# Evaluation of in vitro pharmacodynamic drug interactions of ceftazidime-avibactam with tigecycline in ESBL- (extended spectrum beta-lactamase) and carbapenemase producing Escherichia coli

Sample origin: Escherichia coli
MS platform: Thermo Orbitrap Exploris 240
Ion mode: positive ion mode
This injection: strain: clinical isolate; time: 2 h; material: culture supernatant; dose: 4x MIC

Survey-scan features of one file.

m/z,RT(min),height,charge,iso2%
106.0497,0.04,7.4e5,-,-
74.0599,0.06,7.2e5,1,-
86.0962,0.09,3.7e6,-,-
118.0859,0.10,3.2e6,-,-
60.0442,0.10,1.1e6,-,-
166.0860,0.12,5.5e6,-,-
106.0497,0.13,7.5e5,-,-
86.0963,0.18,3.7e6,-,-
132.0653,0.18,2.5e6,-,-
74.0599,0.20,7.9e5,-,-
72.0806,0.21,2.3e6,-,-
60.0442,0.23,1.1e6,-,-
74.0599,0.24,7.6e5,-,-
130.0496,0.27,1.2e6,-,-
72.0806,0.29,2.2e6,-,-
76.0391,0.30,9.1e5,-,-
86.0963,0.37,3.6e6,-,-
118.0861,0.37,3.5e6,-,-
100.0755,0.38,6.9e5,-,-
90.0548,0.41,3.2e6,-,-
106.0497,0.43,7.8e5,-,-
60.0442,0.44,1.2e6,-,-
90.0548,0.46,3.0e6,-,-
130.0496,0.46,1.2e6,-,-
132.0653,0.47,2.7e6,-,-
120.0653,0.47,2.6e6,-,-
118.0861,0.50,3.2e6,-,-
86.0962,0.52,3.6e6,-,-
76.0391,0.52,9.0e5,-,-
118.0860,0.54,3.4e6,-,-
90.0548,0.54,3.1e6,-,-
60.0442,0.54,1.1e6,-,-
72.0806,0.58,2.1e6,-,-
130.0497,0.67,1.2e6,-,-
708.5103,0.69,1.8e6,1,13
60.0443,0.69,1.2e6,-,-
464.3578,0.70,1.2e6,1,-
508.3840,0.70,1.1e6,1,-
530.3467,0.70,6.7e5,1,-
420.3318,0.70,6.4e5,-,-
485.2894,0.72,3.8e6,1,10
502.3158,0.72,3.3e6,1,-
86.0962,0.72,3.3e6,-,-
418.2432,0.72,1.1e6,1,-
570.4568,0.72,9.9e5,1,-
438.3786,0.72,9.8e5,-,-
506.2957,0.72,8.0e5,-,-
496.4203,0.72,6.1e5,-,-
594.3779,0.72,6.1e5,1,-
209.1534,0.72,6.1e5,-,-
406.2433,0.73,2.2e6,1,-
512.4152,0.73,1.8e6,1,-
468.3891,0.73,1.8e6,1,-
556.4412,0.73,1.5e6,1,-
424.3630,0.73,1.4e6,1,-
600.4674,0.73,1.3e6,1,-
482.4049,0.73,1.2e6,1,-
526.4308,0.73,1.1e6,1,-
504.3232,0.73,1.1e6,1,-
269.1381,0.73,1.1e6,-,-
644.4934,0.73,1.0e6,1,-
380.3369,0.73,7.3e5,-,-
350.3262,0.73,7.2e5,-,-
614.4829,0.73,7.1e5,1,-
688.5196,0.73,6.8e5,1,-
404.2275,0.73,6.5e5,-,-
333.2997,0.73,6.5e5,-,-
241.1432,0.73,6.1e5,-,-
680.4791,0.75,6.3e6,1,11
454.3524,0.75,8.7e5,1,-
468.3680,0.75,6.6e5,1,-
440.3366,0.75,6.2e5,-,-
326.3777,0.77,7.5e6,1,3
415.2113,0.77,6.1e6,1,-
536.1648,0.77,4.0e6,1,25
338.3414,0.77,3.6e6,1,-
432.2377,0.77,2.0e6,1,-
268.2269,0.77,1.9e6,1,-
171.1378,0.77,6.0e5,-,-
387.1928,0.78,3.3e6,1,-
228.1956,0.78,2.4e6,1,-
312.2530,0.78,2.4e6,1,-
280.2632,0.78,2.2e6,1,-
336.2505,0.78,7.1e5,-,-
277.2160,0.78,6.1e5,-,-
294.2424,0.80,4.0e6,1,-
298.2737,0.80,4.0e6,1,-
316.2843,0.80,2.5e6,1,-
299.2326,0.80,2.5e6,-,-
292.2269,0.80,1.9e6,1,-
313.2482,0.80,1.5e6,-,-
347.2326,0.80,1.5e6,1,-
252.2320,0.80,1.2e6,1,-
472.3013,0.80,1.1e6,1,-
418.2698,0.80,6.6e5,-,-
359.2173,0.81,3.2e6,-,-
332.2793,0.81,2.8e6,-,-
327.1911,0.81,2.5e6,-,-
278.2475,0.81,2.4e6,1,-
314.2687,0.81,2.1e6,1,-
344.2426,0.81,2.0e6,-,-
333.2169,0.81,1.8e6,-,-
310.2374,0.81,1.8e6,1,-
341.2067,0.81,1.4e6,-,-
328.2479,0.81,1.2e6,-,-
172.1330,0.81,9.5e5,-,-
309.2267,0.81,8.8e5,-,-
270.3153,0.81,7.5e5,-,-
279.2316,0.81,6.6e5,-,-
325.1754,0.83,2.4e6,-,-
453.3066,0.83,2.0e6,-,-
368.2540,0.83,2.0e6,-,-
331.2008,0.83,1.4e6,-,-
181.1333,0.83,1.3e6,-,-
398.2282,0.83,9.0e5,-,-
420.2489,0.83,8.4e5,-,-
402.2385,0.83,7.0e5,-,-
213.1595,0.84,5.6e6,1,-
392.2540,0.84,5.4e6,-,-
271.2013,0.84,5.2e6,1,-
354.2384,0.84,3.1e6,1,-
505.3014,0.84,2.8e6,-,-
305.1856,0.84,2.6e6,-,-
158.1173,0.84,1.9e6,-,-
324.1914,0.84,1.6e6,-,-
261.1595,0.84,1.3e6,-,-
358.2332,0.84,1.1e6,-,-
414.2598,0.84,1.1e6,-,-
359.1810,0.84,1.0e6,-,-
301.2117,0.84,9.9e5,-,-
425.2755,0.84,9.5e5,-,-
378.2380,0.84,8.4e5,-,-
257.1857,0.86,4.0e6,-,-
471.2807,0.86,2.8e6,-,-
229.1002,0.86,2.6e6,-,-
193.1696,0.86,1.6e6,-,-
498.3025,0.86,1.5e6,-,-
525.3023,0.86,1.5e6,-,-
582.3238,0.86,1.1e6,-,-
408.2487,0.86,1.1e6,-,-
386.2283,0.86,1.0e6,-,-
437.2350,0.86,9.6e5,-,-
287.1962,0.86,8.8e5,-,-
481.2615,0.86,8.7e5,-,-
417.2164,0.86,7.1e5,-,-
770.5368,0.86,6.4e5,-,-
381.2145,0.86,6.3e5,-,-
369.1652,0.87,2.1e6,-,-
489.2365,0.87,1.7e6,-,-
196.1159,0.87,1.2e6,-,-
429.2703,0.87,1.2e6,-,-
553.8006,0.87,1.0e6,-,-
511.2867,0.87,1.0e6,-,-
612.3339,0.87,9.7e5,-,-
553.3327,0.87,9.6e5,-,-
303.2136,0.89,1.2e6,-,-
376.2549,0.89,9.1e5,-,-
561.7981,0.89,6.2e5,-,-
403.1496,0.90,8.2e5,-,-
586.2863,0.90,8.0e5,1,-
440.2498,0.90,8.0e5,-,-
497.2711,0.92,2.5e6,1,-
374.2282,0.92,2.1e6,-,-
261.1266,0.92,1.3e6,-,-
527.2816,0.92,1.0e6,-,-
291.1699,0.92,8.8e5,-,-
191.1540,0.94,2.9e6,1,-
411.2598,0.94,1.9e6,1,-
213.1231,0.94,1.3e6,-,-
364.1837,0.94,9.3e5,-,-
179.1540,0.94,7.9e5,-,-
397.2441,0.94,7.0e5,-,-
243.1701,0.94,6.4e5,-,-
431.2495,0.94,6.3e5,-,-
118.0861,0.95,5.5e6,-,-
415.2546,0.95,3.8e6,1,-
227.1388,0.95,2.9e6,1,-
463.2884,0.95,2.2e6,1,-
270.1922,0.95,1.7e6,-,-
479.2622,0.95,1.3e6,1,-
321.1805,0.95,1.2e6,-,-
360.1913,0.95,1.1e6,-,-
355.1495,0.95,8.0e5,-,-
378.2132,0.95,7.0e5,-,-
376.1861,0.97,3.4e6,1,-
255.1700,0.97,3.3e6,1,-
261.1229,0.97,1.9e6,1,-
584.3278,0.97,1.7e6,-,-
259.1648,0.97,1.6e6,-,-
340.1864,0.97,1.4e6,-,-
328.1864,0.97,1.0e6,-,-
243.1490,0.97,9.2e5,-,-
169.0969,0.97,7.5e5,-,-
243.1337,0.98,4.9e6,1,-
683.4690,0.98,3.2e6,1,-
782.5369,0.98,3.1e6,1,-
485.2599,0.98,2.4e6,-,-
151.1227,0.98,1.2e6,-,-
360.1583,0.98,1.1e6,-,-
327.2104,0.98,7.6e5,-,-
